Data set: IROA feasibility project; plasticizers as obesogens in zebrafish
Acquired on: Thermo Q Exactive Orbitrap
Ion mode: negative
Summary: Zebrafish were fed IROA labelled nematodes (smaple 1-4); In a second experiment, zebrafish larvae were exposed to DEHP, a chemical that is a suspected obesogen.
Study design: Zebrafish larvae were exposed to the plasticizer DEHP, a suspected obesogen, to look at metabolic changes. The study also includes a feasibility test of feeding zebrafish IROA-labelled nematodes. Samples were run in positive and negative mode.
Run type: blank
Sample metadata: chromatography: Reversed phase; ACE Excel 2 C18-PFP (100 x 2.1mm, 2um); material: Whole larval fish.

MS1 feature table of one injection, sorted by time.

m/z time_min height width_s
87.045 1.76 5.9e4 4
196.022 1.76 5.6e4 3
240.012 1.76 2.6e4 3
157.979 1.76 1.9e4 7
219.893 1.76 1.9e4 4
100.985 1.77 2.4e4 5
257.994 1.77 1.9e4 2
156.962 1.77 1.7e4 4
167.021 1.78 2.0e4 2
322.898 1.79 3.9e4 57
256.902 1.79 2.2e4 2
100.988 1.80 6.4e4 2
88.899 1.80 1.0e5 3
120.002 1.80 1.8e4 5
298.916 1.81 2.0e4 2
89.042 1.81 1.9e4 1
238.877 1.81 3.0e4 1
286.934 1.82 1.7e4 3
89.076 1.82 5.7e4 4
442.976 1.82 2.5e4 3
127.999 1.82 1.8e4 1
300.017 1.83 2.4e4 4
88.899 1.84 1.4e5 2
196.748 1.84 1.4e5 1
420.993 1.84 6.9e4 6
256.996 1.84 4.1e4 1
523.030 1.84 7.8e4 3
337.011 1.84 7.3e4 4
545.011 1.84 2.7e4 3
433.034 1.84 1.6e5 3
89.042 1.84 1.4e5 4
455.017 1.84 6.6e4 4
258.967 1.84 4.5e4 4
152.047 1.84 4.3e4 3
330.952 1.84 4.0e4 4
195.034 1.84 3.0e4 2
355.022 1.84 2.8e4 2
392.969 1.84 2.6e4 4
439.049 1.85 1.4e5 3
637.100 1.85 6.5e4 3
115.022 1.85 5.7e4 3
416.065 1.85 5.2e4 3
340.953 1.85 4.8e4 4
403.074 1.85 4.4e4 2
328.992 1.85 4.1e4 6
411.050 1.85 4.0e4 1
302.974 1.85 2.6e4 2
414.978 1.85 1.7e5 5
631.080 1.85 7.8e4 2
222.039 1.85 5.2e4 4
224.036 1.85 5.0e4 4
827.254 1.85 4.9e4 3
529.046 1.85 4.4e4 3
111.008 1.85 3.9e4 3
461.032 1.85 3.1e4 2
239.008 1.85 2.3e4 3
89.011 1.85 1.1e5 3
241.004 1.85 8.2e4 3
254.999 1.85 7.8e4 5
100.988 1.85 7.7e4 5
301.012 1.85 7.7e4 5
419.074 1.85 4.8e4 2
135.012 1.85 4.0e4 1
449.006 1.85 3.7e4 2
161.019 1.85 3.5e4 2
653.066 1.85 3.4e4 3
439.003 1.85 3.3e4 2
302.996 1.85 2.4e4 3
324.982 1.86 1.4e5 5
348.981 1.86 4.1e4 5
316.998 1.86 2.8e4 2
238.891 1.86 4.9e4 154
88.899 1.87 1.3e5 2
287.010 1.87 1.3e5 5
330.999 1.87 1.2e5 6
436.958 1.87 6.1e4 6
308.013 1.87 3.5e4 4
88.902 1.88 9.8e4 1
196.757 1.88 7.6e4 1
92.007 1.88 7.3e4 73
118.030 1.88 2.4e4 3
296.965 1.88 3.5e4 5
276.981 1.88 2.6e4 4
311.021 1.88 2.4e4 2
270.963 1.88 2.2e4 5
278.980 1.89 4.4e4 7
121.030 1.89 2.4e4 7
101.007 1.90 1.7e4 3
88.902 1.91 5.6e4 1
232.974 1.91 7.9e4 235
160.842 1.91 3.0e4 3
231.978 1.91 1.8e4 5
298.916 1.92 2.3e4 2
196.941 1.92 1.7e4 2
100.988 1.92 6.5e4 2
173.045 1.93 1.2e5 4
203.983 1.93 1.6e4 2
252.106 1.93 2.1e4 2
260.125 1.94 3.8e4 3
256.902 1.94 2.2e4 2
230.975 1.94 1.6e4 2
88.965 1.95 1.6e5 3
89.075 1.96 1.0e5 1
100.988 1.96 6.3e4 6
94.924 1.96 1.6e4 5
88.899 1.96 1.1e5 2
89.077 1.96 2.9e4 2
139.051 1.96 1.7e4 2
89.010 1.97 1.5e5 15
144.975 1.98 2.8e4 3
144.923 1.98 2.4e4 4
160.918 1.98 1.7e4 4
137.036 1.98 4.2e4 3
308.915 1.98 1.8e4 3
536.897 1.99 1.8e4 4
88.966 2.00 1.3e5 2
211.981 2.01 2.0e4 2
330.922 2.01 1.7e4 3
100.985 2.01 2.3e4 6
302.899 2.01 1.8e4 5
231.932 2.01 1.7e4 2
89.075 2.02 1.3e5 3
88.899 2.02 9.6e4 1
117.019 2.02 2.2e4 4
78.958 2.03 2.0e4 6
116.986 2.05 3.6e4 3
89.075 2.05 1.3e5 2
88.901 2.06 8.5e4 2
89.076 2.06 7.5e4 3
100.988 2.07 7.0e4 4
310.931 2.07 1.9e4 1
178.884 2.08 1.8e4 2
89.010 2.08 1.5e5 10
103.040 2.08 7.2e4 3
184.970 2.09 2.2e4 8
256.902 2.10 1.7e4 1
100.988 2.11 5.9e4 1
88.899 2.11 1.3e5 3
352.931 2.11 1.8e4 4
89.075 2.12 1.5e5 2
88.901 2.12 9.6e4 1
136.932 2.13 2.2e4 11
188.913 2.14 6.8e4 246
116.986 2.14 3.7e4 2
112.989 2.14 1.9e4 2
115.015 2.15 2.3e4 6
440.886 2.15 1.9e4 3
308.915 2.15 1.7e4 5
178.957 2.16 2.7e4 11
88.901 2.16 5.9e4 2
148.944 2.16 2.3e4 3
238.877 2.17 2.2e4 3
198.894 2.17 2.2e4 2
286.934 2.17 1.7e4 2
242.907 2.17 1.7e4 4
211.981 2.18 1.7e4 2
246.970 2.18 2.1e4 16
89.011 2.19 9.1e4 1
100.988 2.19 6.6e4 5
219.893 2.19 2.0e4 1
89.075 2.19 1.5e5 3
147.030 2.20 1.4e5 4
88.899 2.20 1.4e5 3
298.917 2.21 2.2e4 1
103.040 2.22 4.2e4 5
308.930 2.22 1.7e4 2
272.973 2.23 1.7e4 3
211.002 2.24 2.4e4 3
230.114 2.24 4.1e4 4
162.839 2.24 2.7e4 4
222.096 2.24 2.1e4 3
160.842 2.24 3.0e4 14
103.022 2.24 2.7e4 3
233.010 2.25 7.3e4 3
76.039 2.25 6.4e4 3
204.986 2.25 4.3e4 2
123.037 2.25 2.5e4 3
89.076 2.25 1.0e5 4
189.020 2.25 8.2e4 3
120.029 2.25 6.8e4 4
143.014 2.25 3.5e4 3
178.992 2.25 1.6e4 3
178.884 2.26 1.7e4 2
259.876 2.27 2.6e4 6
219.893 2.28 2.1e4 1
149.009 2.28 1.9e4 2
88.899 2.28 1.3e5 3
146.010 2.28 1.8e4 1
146.946 2.29 6.0e4 282
230.975 2.31 1.8e4 3
308.914 2.32 2.6e4 2
88.901 2.32 9.8e4 2
100.988 2.32 6.8e4 11
536.897 2.33 1.9e4 1
88.899 2.34 1.4e5 2
89.075 2.34 1.5e5 3
89.077 2.35 9.2e4 1
330.922 2.35 1.9e4 5
120.002 2.37 1.9e4 2
100.985 2.38 2.2e4 4
